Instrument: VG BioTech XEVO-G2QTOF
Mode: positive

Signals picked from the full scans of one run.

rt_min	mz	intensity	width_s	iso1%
4.62	263.145	3.7e2	4	-
4.62	125.059	1.0e2	3	-
4.64	169.086	5.1e2	6	-
4.64	171.081	2.6e2	9	-
4.64	574.267	1.1e2	4	-
4.64	125.094	9.0e1	5	-
4.82	121.102	3.8e1	7	-
4.86	95.086	9.2e1	4	-
4.87	135.116	6.3e2	3	-
4.87	107.084	1.1e2	4	-
4.87	119.087	8.5e1	5	-
4.87	123.079	7.2e1	3	-
4.88	109.100	4.8e2	3	-
4.88	175.153	2.2e2	3	-
4.88	137.096	7.5e1	4	-
4.88	176.151	5.9e1	2	-
4.89	119.084	1.5e2	3	-
4.89	151.150	9.8e1	3	-
5.21	265.172	3.8e1	7	-
5.47	123.080	2.9e2	9	-
5.47	125.096	1.6e2	12	-
5.47	107.085	6.0e1	16	-
5.54	169.086	1.2e3	6	14
5.54	97.065	4.1e1	12	-
5.55	449.230	2.0e2	5	-
5.55	299.168	1.0e2	4	-
5.59	125.060	5.2e1	9	-
5.72	424.294	4.1e2	3	-
5.72	157.101	2.6e2	6	-
5.85	123.082	1.3e2	8	-
5.85	125.097	1.1e2	7	-
6.71	423.289	2.5e3	3	35
6.71	405.277	4.6e2	3	-
6.71	690.359	3.0e2	3	-
6.72	159.117	5.9e1	6	-
6.73	255.207	3.1e2	4	-
6.88	471.267	9.3e1	6	-
6.89	169.084	8.9e2	5	-
6.89	123.079	1.6e2	4	-
6.90	237.127	9.4e1	8	-
9.10	184.076	1.8e2	3	-
9.12	520.326	9.0e1	3	-
11.17	594.279	1.0e4	2	23
11.17	533.256	1.3e3	2	-
11.17	460.221	1.8e2	2	-
11.17	597.292	8.2e1	2	-
11.18	593.276	7.1e3	2	-
11.58	149.933	1.1e2	5	-
11.97	149.930	2.2e2	8	-
12.15	108.906	7.8e1	4	-
12.16	106.905	7.2e1	7	-
12.20	108.902	3.7e1	7	-
12.22	147.931	1.9e2	11	-
12.59	149.930	2.6e2	5	-
12.59	106.903	5.7e1	6	-
12.79	145.958	2.5e1	3	-
13.42	97.968	9.5e1	6	-
13.46	141.958	6.6e1	16	-
13.52	141.952	4.1e1	6	-
13.56	96.961	2.6e1	7	-
13.62	97.970	1.2e2	12	-
13.62	141.959	1.2e2	2	-
13.64	97.967	1.3e2	4	-
13.73	97.968	2.0e2	3	-
13.76	141.961	5.5e1	5	-
14.01	97.971	1.3e2	5	-
14.05	97.969	9.0e1	2	-
14.15	97.969	9.7e1	3	-
14.20	141.958	1.4e2	2	-
14.24	141.956	4.9e1	5	-
14.25	97.969	1.2e2	3	-
14.33	141.960	8.0e1	2	-
14.37	97.969	1.5e2	3	-
14.45	97.970	7.5e1	3	-
14.61	141.956	8.0e1	4	-
14.69	141.960	6.8e1	2	-
14.70	141.955	5.0e1	5	-
14.81	97.968	8.5e1	2	-
14.84	97.963	5.1e1	3	-
14.87	141.958	5.1e1	2	-
14.94	97.970	9.4e1	6	-
